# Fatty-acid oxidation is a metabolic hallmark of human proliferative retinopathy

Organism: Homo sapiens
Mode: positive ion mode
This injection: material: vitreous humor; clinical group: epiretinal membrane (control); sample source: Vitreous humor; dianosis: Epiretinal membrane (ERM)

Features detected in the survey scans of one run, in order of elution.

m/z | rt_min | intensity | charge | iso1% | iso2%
226.964 | 7.33 | 2.7e5 | - | - | -
305.157 | 7.33 | 1.9e5 | - | - | -
214.141 | 7.33 | 1.3e5 | - | - | -
737.859 | 7.33 | 1.1e5 | - | - | -
157.084 | 7.34 | 1.5e6 | 1 | 6 | -
185.115 | 7.34 | 5.8e5 | - | - | -
78.094 | 7.34 | 2.8e5 | - | - | -
85.648 | 7.34 | 2.2e5 | - | - | -
296.943 | 7.34 | 1.6e5 | - | - | -
216.922 | 7.34 | 1.6e5 | - | - | -
250.051 | 7.34 | 1.1e5 | - | - | -
132.003 | 7.35 | 1.3e6 | - | - | -
771.352 | 7.35 | 3.4e5 | - | - | -
239.089 | 7.35 | 2.4e5 | - | - | -
128.143 | 7.35 | 1.8e5 | - | - | -
226.562 | 7.35 | 1.5e5 | - | - | -
158.737 | 7.35 | 1.2e5 | - | - | -
236.071 | 7.36 | 1.0e6 | - | - | -
91.980 | 7.36 | 8.5e5 | - | - | -
213.146 | 7.36 | 3.0e5 | - | - | -
129.052 | 7.36 | 2.2e5 | - | - | -
159.192 | 7.36 | 2.0e5 | - | - | -
193.131 | 7.36 | 1.7e5 | - | - | -
90.730 | 7.36 | 1.7e5 | - | - | -
107.727 | 7.36 | 1.6e5 | - | - | -
301.141 | 7.36 | 1.4e5 | - | - | -
70.540 | 7.36 | 1.3e5 | - | - | -
70.540 | 7.37 | 4.4e5 | - | - | -
227.340 | 7.37 | 4.3e5 | - | - | -
199.990 | 7.37 | 3.1e5 | - | - | -
737.358 | 7.37 | 2.8e5 | - | - | -
85.648 | 7.37 | 2.8e5 | - | - | -
668.869 | 7.37 | 2.7e5 | - | - | -
226.565 | 7.37 | 2.4e5 | - | - | -
93.203 | 7.37 | 2.2e5 | - | - | -
703.365 | 7.37 | 1.8e5 | - | - | -
100.757 | 7.37 | 1.6e5 | - | - | -
225.300 | 7.37 | 1.5e5 | - | - | -
736.856 | 7.38 | 1.0e6 | - | - | -
90.979 | 7.38 | 2.5e5 | - | - | -
78.094 | 7.38 | 8.3e4 | - | - | -
158.968 | 7.39 | 6.0e5 | - | - | -
158.969 | 7.39 | 1.8e5 | - | - | -
261.131 | 7.39 | 1.6e5 | - | - | -
237.075 | 7.39 | 1.2e5 | - | - | -
171.099 | 7.39 | 9.4e4 | - | - | -
245.222 | 7.40 | 1.4e5 | - | - | -
349.183 | 7.40 | 9.6e4 | - | - | -
189.074 | 7.41 | 2.5e5 | - | - | -
217.105 | 7.41 | 1.8e5 | - | - | -
407.116 | 7.41 | 1.1e5 | - | - | -
182.985 | 7.42 | 5.4e5 | - | - | -
440.869 | 7.42 | 2.2e5 | - | - | -
182.058 | 7.42 | 1.4e5 | - | - | -
210.052 | 7.43 | 9.8e5 | 1 | 11 | -
304.894 | 7.43 | 4.8e5 | - | - | -
515.263 | 7.43 | 1.1e5 | - | - | -
372.881 | 7.43 | 1.1e5 | - | - | -
124.112 | 7.43 | 8.9e4 | - | - | -
508.856 | 7.43 | 8.2e4 | - | - | -
141.959 | 7.44 | 7.5e5 | - | - | -
473.088 | 7.44 | 2.2e5 | 1 | 13 | -
270.123 | 7.44 | 1.5e5 | - | - | -
236.907 | 7.44 | 1.4e5 | - | - | -
285.100 | 7.45 | 6.9e5 | 1 | 14 | 6
173.078 | 7.45 | 1.8e5 | - | - | -
245.186 | 7.45 | 8.4e4 | - | - | -
118.065 | 7.46 | 4.5e5 | - | - | -
286.090 | 7.46 | 1.2e5 | - | - | -
123.092 | 7.46 | 9.1e4 | - | - | -
162.050 | 7.47 | 1.2e6 | - | - | -
118.086 | 7.47 | 9.2e5 | - | - | -
135.101 | 7.47 | 6.9e5 | - | - | -
166.117 | 7.47 | 1.6e5 | - | - | -
70.065 | 7.47 | 1.2e5 | - | - | -
214.084 | 7.47 | 7.9e4 | - | - | -
172.094 | 7.48 | 1.3e5 | - | - | -
148.087 | 7.48 | 9.8e4 | - | - | -
136.048 | 7.48 | 8.8e4 | - | - | -
126.136 | 7.49 | 8.3e5 | - | - | -
80.131 | 7.50 | 1.3e6 | - | - | -
119.090 | 7.50 | 5.4e5 | - | - | -
366.012 | 7.51 | 1.8e5 | - | - | -
230.038 | 7.52 | 4.6e5 | - | - | -
501.987 | 7.52 | 4.6e5 | - | - | -
434.000 | 7.52 | 3.5e5 | 1 | 9 | -
569.975 | 7.52 | 1.8e5 | - | - | -
637.962 | 7.52 | 1.1e5 | - | - | -
228.196 | 7.52 | 1.1e5 | - | - | -
447.041 | 7.52 | 9.1e4 | - | - | -
705.949 | 7.52 | 9.0e4 | - | - | -
773.937 | 7.52 | 8.1e4 | - | - | -
301.111 | 7.53 | 6.7e5 | 1 | 11 | -
573.061 | 7.53 | 2.5e5 | 1 | 15 | -
505.073 | 7.53 | 2.5e5 | 1 | 15 | -
437.086 | 7.53 | 2.3e5 | 1 | 18 | -
88.112 | 7.53 | 1.5e5 | - | - | -
508.160 | 7.53 | 1.5e5 | - | - | -
576.147 | 7.53 | 1.3e5 | 1 | 22 | -
307.980 | 7.53 | 9.5e4 | - | - | -
448.222 | 7.53 | 3.8e5 | 1 | 13 | -
440.172 | 7.53 | 2.9e5 | 1 | 17 | -
516.210 | 7.53 | 2.2e5 | 1 | 19 | -
445.136 | 7.53 | 1.9e5 | 1 | 17 | -
581.111 | 7.53 | 1.9e5 | 1 | 19 | -
513.124 | 7.53 | 1.7e5 | 1 | 17 | -
652.185 | 7.53 | 1.7e5 | 1 | 16 | -
644.134 | 7.53 | 1.5e5 | - | - | -
178.024 | 7.53 | 9.9e4 | - | - | -
526.165 | 7.53 | 9.9e4 | - | - | -
723.257 | 7.53 | 9.4e4 | - | - | -
641.048 | 7.53 | 8.8e4 | - | - | -
96.081 | 7.53 | 8.7e4 | - | - | -
214.084 | 7.53 | 7.9e4 | - | - | -
518.115 | 7.53 | 7.9e4 | - | - | -
309.161 | 7.54 | 4.9e5 | 1 | 12 | -
79.125 | 7.54 | 2.1e5 | - | - | -
125.130 | 7.54 | 2.1e5 | - | - | -
510.038 | 7.54 | 1.9e5 | - | - | -
456.272 | 7.54 | 1.7e5 | 1 | 18 | -
238.088 | 7.54 | 1.6e5 | - | - | -
584.197 | 7.54 | 1.4e5 | - | - | -
239.993 | 7.54 | 1.2e5 | - | - | -
151.084 | 7.54 | 1.1e5 | - | - | -
169.094 | 7.54 | 1.1e5 | - | - | -
98.512 | 7.54 | 1.1e5 | - | - | -
649.098 | 7.54 | 9.7e4 | - | - | -
342.051 | 7.54 | 9.2e4 | - | - | -
524.260 | 7.54 | 8.9e4 | - | - | -
129.102 | 7.54 | 8.6e4 | - | - | -
660.234 | 7.54 | 8.5e4 | - | - | -
102.128 | 7.55 | 8.7e5 | 1 | 7 | -
385.199 | 7.55 | 5.0e5 | 1 | 9 | -
317.211 | 7.55 | 1.2e5 | - | - | -
442.050 | 7.56 | 1.3e5 | - | - | -
340.259 | 7.56 | 9.7e4 | 2 | 39 | -
192.061 | 7.57 | 1.5e5 | - | - | -
139.963 | 7.57 | 1.0e5 | - | - | -
217.107 | 7.58 | 5.7e5 | - | - | -
138.995 | 7.58 | 3.2e5 | - | - | -
148.097 | 7.58 | 3.2e5 | - | - | -
214.084 | 7.58 | 8.0e4 | - | - | -
328.035 | 7.58 | 7.8e4 | - | - | -
132.102 | 7.60 | 5.5e5 | - | - | -
180.990 | 7.60 | 1.5e5 | - | - | -
226.069 | 7.60 | 5.8e5 | 1 | 9 | -
250.178 | 7.60 | 2.3e5 | 1 | 14 | -
300.107 | 7.61 | 1.0e6 | - | - | -
202.068 | 7.61 | 2.0e5 | - | - | -
166.086 | 7.61 | 1.0e5 | - | - | -
159.969 | 7.62 | 2.1e5 | - | - | -
278.125 | 7.62 | 1.8e5 | 1 | 13 | -
172.094 | 7.62 | 1.2e5 | - | - | -
144.982 | 7.63 | 8.5e5 | - | - | -
242.925 | 7.63 | 3.9e5 | 1 | 8 | 16
130.159 | 7.63 | 3.3e5 | - | - | -
316.081 | 7.64 | 4.2e5 | 1 | 11 | -
242.042 | 7.64 | 1.9e5 | - | - | -
230.140 | 7.64 | 9.5e4 | - | - | -
122.924 | 7.65 | 1.2e6 | - | - | -
242.925 | 7.65 | 1.0e6 | 1 | 3 | 6
174.938 | 7.65 | 1.8e5 | - | - | -
446.888 | 7.65 | 1.6e5 | - | - | -
378.900 | 7.65 | 1.6e5 | - | - | -
394.874 | 7.65 | 9.9e4 | - | - | -
106.086 | 7.65 | 9.5e4 | - | - | -
106.951 | 7.66 | 2.3e5 | - | - | -
266.152 | 7.66 | 2.0e5 | - | - | -
478.836 | 7.66 | 1.2e5 | - | - | -
76.076 | 7.66 | 1.0e5 | - | - | -
124.923 | 7.67 | 1.1e6 | - | - | -
258.899 | 7.67 | 8.8e5 | - | - | -
410.848 | 7.67 | 1.4e5 | - | - | -
494.809 | 7.67 | 1.3e5 | - | - | -
260.898 | 7.67 | 1.2e5 | - | - | -
342.861 | 7.67 | 1.2e5 | - | - | -
193.998 | 7.67 | 1.2e5 | - | - | -
260.186 | 7.67 | 1.1e5 | - | - | -
189.052 | 7.67 | 7.9e4 | - | - | -
122.922 | 7.68 | 1.7e5 | - | - | -
118.123 | 7.69 | 3.2e5 | 1 | 8 | -
74.060 | 7.69 | 2.8e5 | - | - | -
510.784 | 7.69 | 2.2e5 | 1 | 8 | 42
352.816 | 7.69 | 2.1e5 | - | - | -
268.855 | 7.69 | 1.7e5 | - | - | -
233.079 | 7.69 | 1.2e5 | - | - | -
277.105 | 7.69 | 1.1e5 | - | - | -
79.990 | 7.69 | 1.1e5 | - | - | -
122.928 | 7.69 | 9.3e4 | - | - | -
542.731 | 7.70 | 9.4e5 | 1 | 7 | 50
442.796 | 7.70 | 7.0e5 | 1 | 7 | 36
526.757 | 7.70 | 6.3e5 | 1 | 6 | 39
358.835 | 7.70 | 5.6e5 | 1 | 4 | 24
374.809 | 7.70 | 3.9e5 | - | - | -
123.928 | 7.70 | 3.2e5 | - | - | -
426.822 | 7.70 | 2.3e5 | - | - | -
210.882 | 7.70 | 1.9e5 | - | - | -
626.693 | 7.70 | 1.1e5 | - | - | -
546.727 | 7.70 | 1.1e5 | - | - | -
122.921 | 7.70 | 9.6e4 | - | - | -
